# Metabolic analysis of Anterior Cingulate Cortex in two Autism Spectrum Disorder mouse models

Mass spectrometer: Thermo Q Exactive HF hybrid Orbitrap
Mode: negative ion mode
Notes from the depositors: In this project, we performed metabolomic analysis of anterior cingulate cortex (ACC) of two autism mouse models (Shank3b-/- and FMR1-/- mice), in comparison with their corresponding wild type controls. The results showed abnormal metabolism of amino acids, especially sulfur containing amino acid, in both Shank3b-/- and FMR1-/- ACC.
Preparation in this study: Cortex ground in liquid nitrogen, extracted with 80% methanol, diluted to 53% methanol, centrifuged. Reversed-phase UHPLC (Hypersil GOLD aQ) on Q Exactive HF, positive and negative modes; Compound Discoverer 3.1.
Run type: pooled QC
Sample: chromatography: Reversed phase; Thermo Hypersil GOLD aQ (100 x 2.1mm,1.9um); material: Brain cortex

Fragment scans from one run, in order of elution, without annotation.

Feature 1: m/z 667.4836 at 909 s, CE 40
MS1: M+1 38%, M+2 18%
83.4462 [32] 277.5212 [36]
281.2501 [100] 302.2828 [95]
331.2647 [72]

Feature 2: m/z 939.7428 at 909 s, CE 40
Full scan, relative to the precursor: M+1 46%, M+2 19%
76.3859 [25] 120.5345 [32]
166.5767 [28] 234.4226 [27]
274.4619 [30] 302.3055 [100]
635.4969 [60]

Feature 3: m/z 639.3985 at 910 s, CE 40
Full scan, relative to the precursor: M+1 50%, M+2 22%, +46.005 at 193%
152.9978 [3] 224.9732 [4]
224.9966 [4] 243.0578 [3]
261.7655 [3] 281.2521 [7]
302.2987 [13] 363.1496 [31]
376.3365 [3] 377.6810 [3]
379.1448 [5] 395.1754 [100]
395.2341 [4] 613.6675 [3]
615.9268 [3] 639.3986 [34]

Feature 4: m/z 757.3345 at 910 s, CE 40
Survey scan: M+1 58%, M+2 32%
115.9212 [100] 130.9445 [46]
277.7852 [23] 302.2990 [97]
351.3626 [24] 529.3167 [30]
624.8510 [23]

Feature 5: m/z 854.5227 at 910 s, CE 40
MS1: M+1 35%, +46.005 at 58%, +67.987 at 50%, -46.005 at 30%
78.9593 [62] 159.8534 [34]
191.8400 [36] 204.0342 [34]
208.7847 [39] 222.9547 [33]
302.2975 [100] 331.2649 [58]
439.1460 [36] 521.6017 [35]
532.3831 [45] 597.6578 [39]
613.8173 [41] 854.5145 [45]

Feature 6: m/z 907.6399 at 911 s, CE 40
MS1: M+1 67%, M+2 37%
65.0784 [12] 149.1163 [20]
281.2481 [15] 302.2704 [29]
302.3129 [31] 363.1498 [52]
381.1622 [100] 625.3838 [90]

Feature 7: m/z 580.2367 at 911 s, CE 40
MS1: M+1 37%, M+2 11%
78.9593 [100] 96.9694 [9]
115.9210 [12] 141.9609 [12]
152.9962 [39] 179.8931 [13]
196.8952 [35] 281.2494 [20]
283.2662 [25] 290.0307 [8]
302.2987 [36] 378.7464 [7]
437.2731 [11] 480.3053 [9]
506.3277 [16] 544.2172 [15]
580.2334 [55]

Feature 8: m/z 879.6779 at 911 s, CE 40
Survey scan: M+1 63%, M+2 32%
71.9069 [8] 78.9595 [14]
152.9962 [9] 169.0087 [8]
302.3084 [21] 331.2653 [100]
369.2129 [8] 587.2491 [10]
806.1420 [11]

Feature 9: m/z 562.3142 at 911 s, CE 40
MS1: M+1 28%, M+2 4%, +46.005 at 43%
78.9591 [19] 172.9449 [10]
196.0390 [11] 249.7357 [8]
249.7697 [12] 283.2649 [100]
287.7868 [10] 291.9818 [9]
302.2756 [31] 302.3181 [16]
352.1591 [10] 480.3113 [94]
551.3264 [10]

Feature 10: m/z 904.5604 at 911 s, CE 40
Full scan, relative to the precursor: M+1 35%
90.9655 [37] 123.0392 [35]
208.7872 [35] 208.9303 [33]
218.7545 [38] 255.2337 [88]
302.2959 [100] 830.5140 [100]

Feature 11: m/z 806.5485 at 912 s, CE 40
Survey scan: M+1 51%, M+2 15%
59.0140 [16] 62.8859 [14]
78.9590 [33] 96.9607 [86]
158.8231 [16] 168.0036 [15]
248.7759 [15] 255.2335 [34]
302.2889 [75] 491.0733 [16]
639.9130 [17] 698.6709 [19]
806.5416 [100]

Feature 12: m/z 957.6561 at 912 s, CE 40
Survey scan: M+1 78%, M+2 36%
101.1284 [37] 218.8087 [37]
302.2819 [100] 381.1609 [69]
462.8477 [33] 625.3801 [75]
930.3221 [34]

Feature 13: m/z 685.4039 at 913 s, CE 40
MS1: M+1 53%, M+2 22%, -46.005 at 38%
52.0642 [3] 194.9613 [3]
210.9564 [6] 270.9215 [4]
302.2893 [11] 352.8466 [3]
363.1501 [36] 365.1275 [10]
381.1035 [3] 381.1596 [100]
423.1136 [6] 441.1248 [6]
601.8306 [3] 625.3808 [56]

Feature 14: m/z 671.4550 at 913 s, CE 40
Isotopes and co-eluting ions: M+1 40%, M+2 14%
51.9940 [16] 107.9616 [16]
302.2849 [48] 335.8438 [18]
351.2755 [18] 356.4018 [17]
363.1494 [19] 381.1584 [51]
383.9212 [17] 625.3821 [22]
671.4564 [100]

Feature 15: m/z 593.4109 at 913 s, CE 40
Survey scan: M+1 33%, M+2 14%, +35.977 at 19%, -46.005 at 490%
50.7092 [39] 57.5293 [41]
58.1038 [44] 67.0575 [60]
105.8187 [52] 111.2893 [44]
129.0560 [64] 150.2934 [50]
208.6600 [57] 233.4085 [43]
282.3860 [52] 285.4302 [49]
302.2793 [100] 394.5727 [46]

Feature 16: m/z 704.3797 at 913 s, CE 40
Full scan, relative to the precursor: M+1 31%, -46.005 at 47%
78.9594 [100] 112.8962 [30]
129.1541 [31] 152.9966 [42]
162.0305 [40] 283.2646 [81]
302.2755 [77] 417.1300 [35]
617.3460 [96]

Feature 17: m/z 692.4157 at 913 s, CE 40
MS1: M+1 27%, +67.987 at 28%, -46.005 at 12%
51.9767 [33] 78.9593 [64]
83.0727 [30] 85.9751 [35]
129.8983 [36] 208.7725 [52]
302.2909 [100] 308.7340 [40]
341.3836 [39] 400.8979 [36]
512.5740 [38] 630.9499 [35]
633.6324 [36]

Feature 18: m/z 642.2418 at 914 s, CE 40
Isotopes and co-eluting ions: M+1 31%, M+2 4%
55.0613 [11] 73.0636 [10]
78.9593 [100] 152.9962 [16]
267.9625 [12] 283.2649 [20]
302.2965 [54] 397.1759 [15]
398.1756 [15] 582.2214 [87]
631.2000 [13]

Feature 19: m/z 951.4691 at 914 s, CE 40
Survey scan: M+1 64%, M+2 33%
78.9592 [90] 302.3024 [100]
526.2898 [41] 542.7202 [44]
619.8568 [42]

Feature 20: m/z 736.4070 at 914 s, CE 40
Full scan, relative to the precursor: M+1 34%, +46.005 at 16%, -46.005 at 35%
78.9591 [65] 152.9971 [82]
191.8809 [44] 283.2651 [66]
302.2717 [100] 302.3135 [83]
617.3325 [49] 656.2233 [46]

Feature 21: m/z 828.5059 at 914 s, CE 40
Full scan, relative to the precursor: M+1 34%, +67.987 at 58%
78.9590 [32] 281.2493 [33]
302.2610 [39] 302.3021 [100]
344.2672 [24] 452.8036 [26]
742.8480 [27]

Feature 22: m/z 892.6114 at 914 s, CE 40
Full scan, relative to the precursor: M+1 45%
78.9592 [27] 101.1343 [29]
302.2862 [100] 303.2353 [30]
818.5643 [24]

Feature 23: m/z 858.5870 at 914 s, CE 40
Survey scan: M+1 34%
78.9591 [100] 302.2792 [86]
388.8425 [48] 533.0307 [46]
743.5466 [52] 796.4816 [53]

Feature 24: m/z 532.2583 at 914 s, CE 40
101.1310 [51] 208.7820 [51]
302.2967 [100] 432.2930 [41]

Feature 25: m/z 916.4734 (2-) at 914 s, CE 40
126.0562 [4] 138.0570 [4]
152.9963 [10] 185.9029 [4]
212.5065 [3] 266.2201 [4]
283.2665 [12] 284.5285 [4]
290.0884 [24] 302.2679 [8]
302.3081 [9] 337.4573 [4]
370.3549 [4] 829.4858 [10]
842.5513 [6] 916.4734 [100]
1542.8420 [16] 1543.8536 [12]

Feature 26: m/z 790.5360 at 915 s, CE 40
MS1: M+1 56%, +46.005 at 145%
59.0139 [29] 78.9593 [81]
80.9643 [26] 87.0955 [19]
152.9963 [25] 253.2182 [46]
255.2341 [68] 283.2655 [76]
302.2875 [77] 327.2338 [100]
351.3040 [25] 411.1367 [22]
716.5292 [62] 790.5272 [36]

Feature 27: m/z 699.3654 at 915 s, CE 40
78.9591 [33] 186.0410 [13]
302.2709 [33] 302.3097 [26]
395.1740 [30] 455.1441 [19]
639.3956 [30] 639.6055 [16]
699.3635 [100]

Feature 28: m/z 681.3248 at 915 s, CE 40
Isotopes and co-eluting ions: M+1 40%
78.9593 [36] 152.9959 [21]
283.2642 [41] 302.3096 [77]
375.3669 [24] 464.6927 [21]
599.3210 [100]

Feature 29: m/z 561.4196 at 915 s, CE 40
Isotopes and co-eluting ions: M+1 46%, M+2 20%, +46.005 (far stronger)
214.1426 [18] 302.2722 [37]
302.3091 [35] 482.8325 [20]
561.4175 [100]

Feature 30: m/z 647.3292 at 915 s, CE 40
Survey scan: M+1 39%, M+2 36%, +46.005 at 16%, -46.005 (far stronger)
149.1094 [30] 152.9964 [44]
174.1248 [27] 239.8406 [30]
275.8703 [30] 302.2733 [100]
302.3150 [47] 424.6930 [27]
522.8867 [29] 629.4501 [33]
647.3295 [90]

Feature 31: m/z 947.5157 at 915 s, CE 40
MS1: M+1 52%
78.9589 [56] 228.7530 [43]
279.2954 [42] 302.2770 [100]
369.0603 [47] 793.5976 [42]
947.5057 [56]

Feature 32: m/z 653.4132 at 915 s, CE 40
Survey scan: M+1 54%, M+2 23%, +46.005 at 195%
78.9588 [38] 302.2969 [100]
409.1888 [90] 653.4102 [81]

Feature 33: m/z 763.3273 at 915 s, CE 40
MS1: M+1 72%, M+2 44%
105.0705 [12] 117.0338 [10]
140.0658 [9] 152.9961 [15]
274.8814 [100] 302.2826 [39]
501.0932 [36] 519.0993 [25]
550.5567 [12]

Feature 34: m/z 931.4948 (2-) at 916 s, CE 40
152.9954 [25] 185.6468 [9]
204.3072 [11] 281.2484 [10]
283.2654 [14] 284.2686 [11]
290.0875 [15] 302.2643 [20]
302.3047 [44] 320.4366 [11]
437.3458 [11] 749.0089 [10]
857.5393 [14] 880.9219 [12]
931.4990 [100] 1532.0283 [12]
1707.8971 [12]

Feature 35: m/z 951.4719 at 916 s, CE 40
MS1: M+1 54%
78.9595 [76] 104.1035 [23]
107.0505 [26] 283.2647 [39]
302.2935 [100] 377.7513 [23]
456.7104 [24]

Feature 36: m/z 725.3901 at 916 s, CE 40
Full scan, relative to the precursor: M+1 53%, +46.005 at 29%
73.0643 [41] 78.9594 [100]
101.1287 [38] 143.0712 [77]
185.0108 [39] 211.1460 [38]
302.3105 [62] 725.3936 [98]

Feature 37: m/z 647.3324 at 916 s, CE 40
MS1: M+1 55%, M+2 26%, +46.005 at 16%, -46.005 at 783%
60.0332 [34] 78.9595 [47]
236.8960 [31] 302.2683 [32]
302.3021 [75] 312.2138 [30]
403.2282 [32] 527.5688 [34]
647.3309 [100]

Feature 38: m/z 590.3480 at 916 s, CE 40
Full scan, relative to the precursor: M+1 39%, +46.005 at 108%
78.9592 [81] 134.9337 [49]
302.2722 [88] 302.3101 [100]
303.3384 [53] 405.6548 [49]
423.1966 [52] 509.0807 [46]
552.6973 [53] 560.3406 [53]

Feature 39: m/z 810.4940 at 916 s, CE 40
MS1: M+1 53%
78.9592 [68] 129.0369 [50]
302.3029 [100] 492.7692 [48]
536.1194 [46] 541.6020 [52]
579.2431 [60] 632.9466 [45]
686.7774 [47] 720.7837 [47]
808.7416 [50] 810.4929 [68]

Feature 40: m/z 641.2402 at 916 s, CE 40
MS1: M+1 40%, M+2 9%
78.9593 [95] 80.9590 [3]
116.9289 [3] 139.9079 [8]
150.9799 [8] 152.9962 [10]
155.9032 [11] 169.9189 [5]
185.9151 [3] 187.8927 [5]
197.9136 [3] 211.9299 [4]
215.9232 [3] 245.9358 [5]
258.9299 [3] 283.2648 [6]
284.2684 [8] 302.2950 [8]
314.9557 [6] 363.1474 [4]
364.1497 [5] 365.1456 [5]
395.1758 [11] 396.1750 [7]
397.1727 [12] 438.1571 [6]
494.1851 [12] 522.2933 [4]
581.2194 [100] 635.4814 [3]
